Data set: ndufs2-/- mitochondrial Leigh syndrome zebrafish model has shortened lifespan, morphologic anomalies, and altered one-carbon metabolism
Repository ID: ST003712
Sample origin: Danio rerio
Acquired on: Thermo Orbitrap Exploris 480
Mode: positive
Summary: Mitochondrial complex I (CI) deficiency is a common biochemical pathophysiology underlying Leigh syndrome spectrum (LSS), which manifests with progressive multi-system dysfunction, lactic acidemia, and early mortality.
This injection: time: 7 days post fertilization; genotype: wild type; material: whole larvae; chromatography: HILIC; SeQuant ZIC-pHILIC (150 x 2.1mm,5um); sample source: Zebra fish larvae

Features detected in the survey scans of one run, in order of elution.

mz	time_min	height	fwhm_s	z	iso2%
234.085	5.76	1.7e5	7	-	-
176.066	5.76	1.4e5	19	-	-
337.058	5.76	1.3e5	9	-	-
166.108	5.76	1.3e5	9	-	-
406.112	5.76	9.8e4	14	-	-
390.138	5.76	9.2e4	11	-	-
806.571	5.76	7.5e4	23	-	-
650.397	5.76	7.4e4	29	-	-
185.059	5.79	2.8e5	21	-	-
175.108	5.79	1.6e5	9	-	-
587.389	5.79	1.5e5	17	1	-
156.077	5.79	8.7e4	7	-	-
128.954	5.81	1.9e5	11	-	-
239.070	5.81	1.0e5	7	-	-
144.928	5.84	2.6e5	13	-	-
130.086	5.84	1.5e5	26	-	-
464.288	5.84	1.5e5	24	-	-
956.507	5.84	9.9e4	16	1	-
551.320	5.84	9.6e4	13	-	-
120.966	5.84	8.4e4	19	-	-
584.378	5.84	7.6e4	14	-	-
118.084	5.86	2.2e5	13	-	-
160.902	5.86	2.0e5	13	-	-
460.314	5.86	1.8e5	23	-	-
247.004	5.86	1.6e5	19	-	-
912.453	5.86	1.5e5	30	2	-
184.057	5.86	1.2e5	20	-	-
249.083	5.86	1.1e5	7	-	-
236.075	5.86	1.1e5	11	-	-
262.979	5.86	1.1e5	14	-	-
559.357	5.86	8.5e4	21	-	-
604.350	5.88	4.0e5	16	1	-
265.057	5.88	9.1e4	6	-	-
773.915	5.88	8.3e4	14	-	-
192.135	5.88	7.7e4	14	-	-
722.409	5.88	7.6e4	14	-	-
190.013	5.91	1.6e6	4	-	-
174.124	5.91	1.2e6	11	1	-
162.076	5.91	7.7e5	13	1	-
248.150	5.91	6.6e5	11	1	-
127.123	5.91	2.4e5	16	-	-
118.087	5.93	1.5e6	9	-	-
182.068	5.93	8.9e5	6	-	-
118.088	5.93	6.9e5	7	-	-
199.064	5.93	3.2e5	11	-	-
936.812	5.93	2.9e5	21	-	-
602.833	5.93	1.7e5	16	2	-
719.877	5.93	1.3e5	19	2	-
163.048	5.93	1.2e5	6	-	-
856.084	5.93	1.1e5	17	-	-
380.228	5.93	8.8e4	11	-	-
897.933	5.93	8.2e4	16	-	-
670.353	5.93	8.2e4	14	-	-
294.084	5.93	7.7e4	10	-	-
188.071	5.95	1.1e6	4	-	-
266.075	5.95	3.0e5	10	-	-
218.003	5.95	2.1e5	16	-	-
160.046	5.95	2.1e5	23	-	-
273.145	5.95	1.8e5	9	-	-
362.230	5.95	1.6e5	20	2	-
95.061	5.95	1.5e5	10	-	-
246.145	5.95	1.5e5	10	-	-
282.049	5.95	1.4e5	14	-	-
583.256	5.95	1.4e5	17	-	-
187.108	5.95	1.1e5	26	-	-
634.838	5.95	1.0e5	19	2	-
97.040	5.95	9.1e4	27	-	-
913.456	5.95	8.6e4	19	-	-
401.715	5.95	8.4e4	14	-	-
374.204	5.95	7.8e4	29	-	-
206.028	5.95	7.5e4	21	-	-
773.413	5.95	7.3e4	13	-	-
244.093	5.98	6.7e5	11	1	-
112.051	5.98	4.7e5	11	-	-
395.143	5.98	2.3e5	9	-	-
233.977	5.98	1.9e5	17	-	-
291.118	5.98	1.8e5	11	-	-
590.317	5.98	1.7e5	17	2	-
417.125	5.98	1.1e5	9	-	-
291.052	5.98	8.3e4	13	-	-
249.951	5.98	8.1e4	14	-	-
222.113	5.98	7.4e4	10	-	-
186.076	5.98	7.3e4	14	-	-
153.054	6.00	1.6e6	11	1	-
211.995	6.00	1.6e6	13	1	-
241.155	6.00	1.4e6	13	-	-
192.011	6.00	6.6e5	14	-	-
138.055	6.00	4.9e5	10	-	-
129.103	6.00	3.6e5	19	-	-
227.969	6.00	3.3e5	13	-	-
550.071	6.00	3.2e5	10	-	-
385.098	6.00	1.8e5	10	-	-
184.065	6.00	1.8e5	53	-	-
430.303	6.00	1.6e5	40	-	-
385.027	6.00	1.6e5	13	-	-
84.081	6.00	1.5e5	30	-	-
135.030	6.00	1.4e5	7	-	-
593.218	6.00	1.2e5	11	-	-
369.053	6.00	1.2e5	13	-	-
215.066	6.00	1.1e5	11	-	-
